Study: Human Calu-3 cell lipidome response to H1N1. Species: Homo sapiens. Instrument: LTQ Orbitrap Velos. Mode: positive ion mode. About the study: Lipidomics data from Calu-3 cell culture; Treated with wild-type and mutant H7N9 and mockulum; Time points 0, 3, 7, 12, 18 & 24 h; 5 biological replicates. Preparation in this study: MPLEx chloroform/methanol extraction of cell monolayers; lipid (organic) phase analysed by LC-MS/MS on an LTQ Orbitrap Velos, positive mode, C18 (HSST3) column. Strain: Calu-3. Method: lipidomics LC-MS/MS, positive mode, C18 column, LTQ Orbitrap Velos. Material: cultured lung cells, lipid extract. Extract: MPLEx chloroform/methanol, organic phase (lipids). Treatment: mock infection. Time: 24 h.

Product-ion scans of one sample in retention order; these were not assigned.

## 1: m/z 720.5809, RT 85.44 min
184.0060   1.000
702.5221   0.200
660.7839   0.065
703.4530   0.057
659.9686   0.053
579.7885   0.040
594.5235   0.031

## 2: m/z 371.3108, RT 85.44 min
195.0332   1.000
111.0425   0.739
129.0529   0.609
101.0584   0.371
116.9665   0.246
285.0054   0.207
133.0842   0.191
371.3136   0.184
285.9026   0.178
268.2591   0.154
104.9909   0.138
106.0850   0.113
147.0632   0.095
109.0999   0.078
268.9469   0.070
355.0658   0.058
328.8953   0.050
266.9942   0.050
206.9668   0.049
135.0789   0.045
353.2471   0.043
303.9134   0.042
121.1004   0.042
310.9911   0.042
127.0753   0.037
207.9739   0.037
163.1616   0.036
239.1236   0.035

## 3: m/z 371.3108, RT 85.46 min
259.1262   1.000
241.0291   0.338
355.0370   0.312
129.0481   0.178
147.0029   0.175
353.2735   0.160
310.9832   0.096
354.1886   0.077
268.2746   0.042
329.0124   0.038

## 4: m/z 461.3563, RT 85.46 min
222.9732   1.000
149.0211   0.392
223.9746   0.324
224.9752   0.238
459.1812   0.220
179.0240   0.216
137.9988   0.190
95.0846   0.116
403.2277   0.081
206.9639   0.072
109.1002   0.068
97.1001   0.065
161.9979   0.061
205.9707   0.059
121.0996   0.058
197.0372   0.056
235.2000   0.052
181.0784   0.049
206.9836   0.045
443.2727   0.044
282.1505   0.043
122.8686   0.041
137.1305   0.040
134.1251   0.040
127.1524   0.040

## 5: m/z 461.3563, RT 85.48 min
443.3271   1.000
403.2663   0.805
401.2592   0.762
444.3538   0.449
289.1776   0.394
303.0562   0.350
141.1498   0.280
321.2407   0.237
459.2042   0.141
155.1487   0.127
405.1619   0.106
438.5334   0.103
417.2558   0.103
419.3291   0.093
418.2739   0.092
307.2522   0.082
373.1547   0.082
452.3510   0.079
203.1747   0.074
196.0773   0.059
389.3587   0.058
411.3049   0.056
284.2131   0.055
253.2708   0.053
207.1148   0.052
399.0742   0.050
148.9546   0.049
386.9828   0.049

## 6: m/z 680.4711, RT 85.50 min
663.5110   1.000
662.5396   0.936
622.1394   0.375
624.5486   0.299
620.1080   0.252
671.2544   0.221
660.4070   0.201
644.3834   0.162
506.3722   0.151
652.7060   0.139
568.3786   0.137
595.0766   0.137
477.8438   0.133
576.3825   0.131
353.3389   0.127
490.9437   0.125
335.1455   0.111
621.3369   0.109
636.5430   0.108
367.2651   0.103
468.3245   0.100
504.5345   0.086
623.3105   0.085
608.3852   0.083
524.3943   0.080
379.1728   0.068
334.1719   0.068
551.6414   0.066

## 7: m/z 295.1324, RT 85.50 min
179.0244   1.000
277.2080   0.487
207.9655   0.429
95.0843   0.352
109.1000   0.337
222.9740   0.307
224.9759   0.287
137.9988   0.271
149.1296   0.265
116.9670   0.235
123.1154   0.209
277.1311   0.205
178.9708   0.195
193.0296   0.193
207.0968   0.191
277.1613   0.190
250.9889   0.184
251.9845   0.169
277.2447   0.163
137.0939   0.158
237.0169   0.156
225.0401   0.145
121.0991   0.138
249.2192   0.137
161.9982   0.137
135.0783   0.131
126.9650   0.128
259.2014   0.125

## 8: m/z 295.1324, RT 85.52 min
277.1422   1.000
235.0845   0.221
237.1127   0.201
259.2498   0.115
137.1653   0.107
207.1715   0.072
267.2290   0.058
249.2446   0.054
278.1793   0.052
253.2704   0.048
193.1365   0.047
263.1458   0.045
178.9412   0.045
177.0871   0.040
239.1602   0.037
183.0710   0.035
159.0588   0.035
221.1712   0.033
151.1195   0.030

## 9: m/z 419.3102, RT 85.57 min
149.0215   1.000
360.8351   0.312
135.0788   0.268
318.9622   0.100
275.9704   0.091
361.0098   0.071
149.1319   0.067
117.0686   0.059
224.9739   0.058
279.7152   0.054
205.9631   0.052
265.2488   0.051
109.0986   0.051
401.2709   0.049
359.0432   0.046
367.2277   0.046
253.1299   0.040
219.7798   0.038
297.9954   0.036

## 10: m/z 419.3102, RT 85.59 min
275.0586   1.000
127.0654   0.480
293.1166   0.448
401.2607   0.382
402.2701   0.174
359.2245   0.149
85.1009   0.106
148.9394   0.105
361.1552   0.104
377.2197   0.081
373.2921   0.078
376.2912   0.059
363.1111   0.055
265.1986   0.040
378.1397   0.037
383.3647   0.036
375.1091   0.036
410.9146   0.035
289.1892   0.034
297.1381   0.031
360.1902   0.031

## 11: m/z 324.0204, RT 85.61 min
263.9672   1.000
264.9758   0.408
306.2430   0.140
307.1906   0.117
278.2266   0.050
282.1953   0.037

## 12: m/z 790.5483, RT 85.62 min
184.0705   1.000
185.0745   0.149
128.1055   0.046
186.0752   0.045
124.9977   0.040
120.9647   0.037
146.9789   0.034

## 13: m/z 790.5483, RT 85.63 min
731.6704   1.000
772.6112   0.968
183.9652   0.491
747.5984   0.415
605.7834   0.281
649.6238   0.236
773.5930   0.220
591.4321   0.215
663.5201   0.201
716.6754   0.162
732.6385   0.144
671.5079   0.129
507.3481   0.127
781.8740   0.112
730.5143   0.091
506.6038   0.090
618.6456   0.085
677.7029   0.081
643.1776   0.072
467.4568   0.071
717.6403   0.068
436.4473   0.065
582.7571   0.061
559.3848   0.059
726.8007   0.058
522.3550   0.057
554.4725   0.055
510.5421   0.053

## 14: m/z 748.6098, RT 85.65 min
184.0119   1.000
730.6157   0.207
184.9904   0.156
364.3026   0.148
689.7960   0.074
563.6354   0.072
688.6359   0.072
385.1940   0.060
607.7457   0.052
705.5267   0.051
731.5355   0.046
718.9226   0.035
186.0504   0.030

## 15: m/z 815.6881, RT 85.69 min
797.7899   1.000
184.0484   0.855
798.7441   0.478
757.1498   0.351
755.4823   0.216
559.5714   0.172
758.0299   0.134
730.6013   0.131
439.1649   0.111
513.3264   0.109
691.7062   0.096
769.5997   0.092
565.6017   0.091
754.5654   0.089
613.3816   0.088
489.8308   0.083
630.7670   0.077
429.1323   0.077
745.1184   0.076
703.3591   0.074
603.7264   0.073
718.5148   0.070
714.3909   0.069
737.7844   0.068
409.1380   0.068
771.9277   0.066
725.4460   0.060
788.0392   0.060

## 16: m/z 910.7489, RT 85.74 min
850.4978   1.000
851.6884   0.646
184.0153   0.556
825.6906   0.513
892.4656   0.425
852.8480   0.358
628.7145   0.333
893.3315   0.301
823.6938   0.284
609.7305   0.176
625.6412   0.169
626.5757   0.161
627.8234   0.150
902.5028   0.138
629.6919   0.128
826.5500   0.114
894.1534   0.112
867.5833   0.105
724.5229   0.105
654.0061   0.098
279.1517   0.098
682.6923   0.095
847.5565   0.095
878.6393   0.087
726.2944   0.086
886.7080   0.084
508.5413   0.081
603.6465   0.079

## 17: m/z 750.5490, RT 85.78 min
184.0706   1.000
185.0742   0.204
400.9915   0.172
399.9914   0.082
398.9889   0.078
387.2843   0.075
186.0750   0.065
361.2706   0.034

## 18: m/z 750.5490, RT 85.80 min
184.0707   1.000
732.6373   0.847
390.3152   0.812
691.9417   0.768
707.5927   0.709
364.3704   0.357
731.5698   0.339
665.3530   0.248
185.0437   0.207
690.5973   0.183
733.5284   0.182
387.4088   0.178
692.7485   0.173
689.9561   0.140
652.8038   0.139
361.3803   0.119
565.6200   0.106
483.2907   0.100
741.1262   0.091
715.6023   0.091
186.1224   0.089
493.3293   0.083
356.2537   0.072
687.6478   0.072
562.4427   0.071
714.3826   0.070
686.3474   0.067
719.2483   0.067

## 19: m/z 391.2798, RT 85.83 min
279.1270   1.000
148.9705   0.799
113.0742   0.312
261.1318   0.200
166.9756   0.167
71.0838   0.069
373.3890   0.058

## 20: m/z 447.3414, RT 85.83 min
149.0212   1.000
224.9741   0.074
265.9812   0.057
207.9635   0.053
206.9642   0.050
118.1204   0.041
107.8430   0.040
416.6733   0.039
266.0038   0.039
268.3351   0.039
264.2842   0.039
176.0487   0.038
240.0784   0.036
388.7285   0.035

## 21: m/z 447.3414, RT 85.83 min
289.1757   1.000
141.0934   0.721
307.2363   0.323
429.2911   0.224
430.3469   0.103
431.2851   0.076
389.0419   0.068
404.0999   0.050
149.0641   0.046
387.1901   0.046
411.4604   0.038
438.5345   0.034

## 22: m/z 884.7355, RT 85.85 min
184.0075   1.000
867.2262   0.072
825.7881   0.058
824.7178   0.047
602.6526   0.040
618.5754   0.039
866.2748   0.035
628.6417   0.034

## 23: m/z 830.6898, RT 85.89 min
183.9835   1.000
812.8892   0.048
573.5414   0.046

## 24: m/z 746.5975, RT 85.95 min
184.0486   1.000
605.5863   0.331
547.3843   0.137
703.5267   0.083
729.6671   0.081
728.6383   0.054

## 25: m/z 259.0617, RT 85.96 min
241.1969   1.000
217.0420   0.917
242.1650   0.562
199.1400   0.446
231.1395   0.264
201.1570   0.234
213.1166   0.224
161.1071   0.184
227.0862   0.144
119.0197   0.131
185.2118   0.130
214.0784   0.129
173.0969   0.124
151.1359   0.118
215.1268   0.117
183.1264   0.112
157.0466   0.104
149.1355   0.102
147.0832   0.091
90.0454   0.084
131.1561   0.078
137.1364   0.068
123.1236   0.067
135.1424   0.062
171.1076   0.061
158.1085   0.060
189.1577   0.050
230.2523   0.047

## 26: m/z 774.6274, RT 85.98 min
184.0085   1.000
731.5852   0.217
756.5900   0.096
757.5527   0.092
714.8929   0.041
687.6141   0.038
518.5198   0.034
715.6693   0.033
736.0135   0.033
510.1970   0.031

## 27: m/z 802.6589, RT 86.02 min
183.9730   1.000
784.6267   0.194
743.2137   0.059
759.5660   0.051
546.4152   0.048
703.3495   0.046
661.7166   0.046
742.1779   0.043
744.0022   0.043
518.7654   0.035
696.9567   0.030
614.6573   0.030

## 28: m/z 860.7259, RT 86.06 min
184.0240   1.000
184.9598   0.401
842.5208   0.173
801.9895   0.149
843.7510   0.126
800.4952   0.087
773.6038   0.085
675.7234   0.081
185.9947   0.074
478.4856   0.049
677.8007   0.045
561.6242   0.043
490.4503   0.041
720.3354   0.039
464.5638   0.038
545.4733   0.037
745.8110   0.036
593.2961   0.035
817.3219   0.035
742.3845   0.032
637.2506   0.031
553.3571   0.031
634.9376   0.030

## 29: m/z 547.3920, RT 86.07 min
305.1338   1.000
193.0100   0.173
263.0146   0.118
133.0839   0.109
467.2114   0.044
179.0241   0.039
292.2326   0.037
109.0998   0.034

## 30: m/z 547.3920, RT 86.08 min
305.1299   1.000
435.2288   0.576
530.4689   0.419
529.7066   0.267
323.1933   0.232
487.2967   0.086
417.3304   0.083
489.2646   0.064
486.5527   0.048
511.2952   0.041
361.3521   0.033
193.0346   0.030

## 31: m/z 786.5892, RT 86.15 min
184.0106   1.000
768.6108   0.265
769.5658   0.175
701.9666   0.093
623.4446   0.064
727.7433   0.058
726.5811   0.046
756.7557   0.040
743.7422   0.036
674.7219   0.034
545.2004   0.031

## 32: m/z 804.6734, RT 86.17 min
184.0243   1.000
745.4003   0.283
786.8002   0.143
591.4888   0.120
787.7108   0.111
672.8353   0.056
520.2958   0.052
768.4723   0.041
769.6771   0.038
664.8292   0.038
548.3663   0.038
761.3837   0.033
621.7047   0.033

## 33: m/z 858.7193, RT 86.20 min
183.9837   1.000

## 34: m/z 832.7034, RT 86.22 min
184.0189   1.000
814.7751   0.085
745.6466   0.062
184.9438   0.039
775.3281   0.036
773.4176   0.036
772.5913   0.033

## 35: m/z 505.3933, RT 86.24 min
487.3556   1.000
488.3191   0.601
445.4247   0.453
447.0399   0.283
446.0627   0.200
455.1527   0.145
497.1053   0.115
469.3477   0.112
417.2739   0.086
319.2081   0.084
463.3218   0.083
361.2167   0.071
447.9172   0.069
345.2057   0.068
348.2035   0.067
444.6539   0.067
269.2098   0.064
215.1667   0.058
178.9837   0.054
420.7932   0.054
470.1335   0.053
349.1527   0.053
387.1711   0.052
432.2645   0.047
384.3733   0.047
455.9104   0.046
425.4022   0.045
405.1627   0.044

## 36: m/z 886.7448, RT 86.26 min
184.0325   1.000
826.4675   0.135
869.2891   0.131
868.2516   0.125
828.8932   0.122
185.0695   0.117
851.2582   0.100
786.2440   0.098
844.8864   0.097
801.3602   0.087
799.6858   0.080
859.4523   0.075
827.5503   0.075
601.4869   0.067
825.0275   0.064
726.9050   0.057
870.3461   0.054
622.6416   0.048
813.1257   0.047
824.3280   0.047
878.6890   0.045
487.7036   0.044
812.0128   0.040
599.6099   0.039
782.0037   0.036
703.8733   0.036
594.9739   0.036
354.1922   0.036

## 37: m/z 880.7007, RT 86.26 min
184.0706   1.000
821.6263   0.747
146.9797   0.515
675.6546   0.341
697.6358   0.203
880.7070   0.086
124.9980   0.033

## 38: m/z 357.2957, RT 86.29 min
115.0375   1.000
287.0032   0.246
314.9214   0.157
296.9169   0.110
266.9971   0.106
332.9309   0.093
273.9729   0.083
209.0775   0.076
339.2223   0.075
339.2647   0.068
224.9744   0.067
315.0053   0.066
137.1679   0.063
116.9671   0.061
229.1333   0.049
171.9261   0.048
265.1219   0.048
170.1111   0.047

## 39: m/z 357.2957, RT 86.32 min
339.2108   1.000
245.2220   0.821
297.1097   0.498
115.0258   0.454
132.9603   0.325
269.1025   0.221
227.1086   0.216
340.1166   0.213
299.1853   0.172
313.1364   0.156
321.3460   0.145
251.1226   0.135
247.1682   0.128
315.1881   0.125
209.0772   0.124
298.2057   0.098
113.1071   0.098
327.0940   0.094
283.2843   0.094
296.3708   0.091
244.2227   0.088
284.1286   0.070
315.9964   0.067
328.1751   0.065
256.9799   0.063
237.1262   0.061
325.3351   0.060
177.1540   0.058

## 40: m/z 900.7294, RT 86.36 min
184.0660   1.000
883.8264   0.717
601.5552   0.638
882.7671   0.570
841.7305   0.524
840.9647   0.410
603.6669   0.370
599.4956   0.220
812.8853   0.185
842.4119   0.164
881.9500   0.145
865.7334   0.136
636.6198   0.135
619.4962   0.133
856.6910   0.129
621.5811   0.126
579.7856   0.116
891.6594   0.109
715.7419   0.109
806.5889   0.109
490.3441   0.107
740.7732   0.098
768.6577   0.083
816.0438   0.082
576.2694   0.072
282.9656   0.071
498.2841   0.067
726.5187   0.066

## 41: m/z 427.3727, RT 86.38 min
111.0426   1.000
101.0584   0.606
129.0529   0.592
312.9198   0.081
185.1147   0.072
203.1245   0.064
295.1467   0.064
147.0631   0.059
234.1091   0.058
300.9517   0.050
95.0844   0.041
353.1939   0.035
181.0813   0.031

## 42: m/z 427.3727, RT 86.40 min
269.1725   1.000
287.1997   0.210
409.3096   0.145
129.0295   0.120
367.1712   0.086
410.2730   0.082
315.2774   0.078
185.1800   0.043
368.1658   0.031

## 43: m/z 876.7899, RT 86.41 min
184.0706   1.000
577.5105   0.544
603.5254   0.217
146.9796   0.194
185.0740   0.153
817.5948   0.126
693.6049   0.076
186.0750   0.059
265.2476   0.052
95.0844   0.049
97.0999   0.046
109.0997   0.040
121.0989   0.034
111.1154   0.033
135.1153   0.032

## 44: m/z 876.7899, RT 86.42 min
577.6301   1.000
817.6613   0.694
603.6263   0.340
859.8215   0.164
818.8141   0.152
858.5905   0.137
605.6588   0.112
602.7104   0.095
575.6028   0.094
693.7183   0.078
816.5118   0.068
592.1537   0.056
184.0355   0.050
549.6781   0.049
682.4462   0.046
579.8350   0.040
832.6163   0.037
789.5364   0.035
748.9843   0.033
842.0457   0.032
691.5437   0.032

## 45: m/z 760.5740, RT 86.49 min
183.9667   1.000
742.6221   0.079
743.4634   0.064
547.3669   0.052
505.2032   0.038
700.4436   0.037

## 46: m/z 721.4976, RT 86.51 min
184.0604   1.000
703.4027   0.306
663.2645   0.155
661.3490   0.151
704.3885   0.147
185.0447   0.109
635.9312   0.099
595.3002   0.086
533.4451   0.047
677.4315   0.044
712.2894   0.040
597.4719   0.036
517.4673   0.034
608.3331   0.034
371.1859   0.033
659.5823   0.033
469.4662   0.032
686.3571   0.031

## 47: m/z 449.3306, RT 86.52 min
266.9823   1.000
224.9756   0.828
179.0243   0.631
304.9398   0.504
207.9644   0.380
266.0019   0.306
97.0972   0.237
137.9985   0.182
272.3084   0.179
347.3076   0.178
391.2165   0.177
274.0859   0.170
328.9268   0.152
117.9700   0.144
335.7638   0.143
116.8443   0.141

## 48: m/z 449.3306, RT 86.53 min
431.3507   1.000
391.0424   0.642
389.2272   0.350
432.2848   0.322
291.2269   0.155
406.1506   0.142
405.0818   0.113
142.1627   0.103
418.7442   0.099
179.0390   0.095
309.2634   0.093
407.1378   0.084
289.3066   0.080
433.1587   0.078
403.3882   0.074
295.2340   0.072
367.2713   0.068
346.1006   0.058
393.2900   0.057
319.1583   0.056
387.2980   0.054
290.1182   0.052
267.2539   0.047
428.4549   0.046
425.6590   0.046
308.2312   0.045
262.9664   0.044
323.2366   0.043

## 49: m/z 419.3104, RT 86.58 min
149.0213   1.000
360.8344   0.429
135.0782   0.258
318.9650   0.121
109.0998   0.081
275.9682   0.078
117.0682   0.078
359.0402   0.075
316.9408   0.070
361.1674   0.068
401.2365   0.067
205.9567   0.059
135.1134   0.055
207.9726   0.053
266.9847   0.049
321.7719   0.047
95.0536   0.045
207.1921   0.040
206.2081   0.040
175.8617   0.039

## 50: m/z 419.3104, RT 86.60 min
275.1285   1.000
127.1318   0.542
401.3011   0.425
293.1631   0.289
148.9830   0.219
359.1687   0.202
402.3292   0.161
361.2575   0.096
363.2928   0.070
377.2267   0.062
274.1616   0.055
383.2561   0.042
261.1485   0.037
289.2322   0.036
375.2150   0.033

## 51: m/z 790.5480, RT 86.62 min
184.0707   1.000
185.0741   0.103
128.1055   0.060
124.9981   0.050
186.0750   0.042
146.9803   0.039
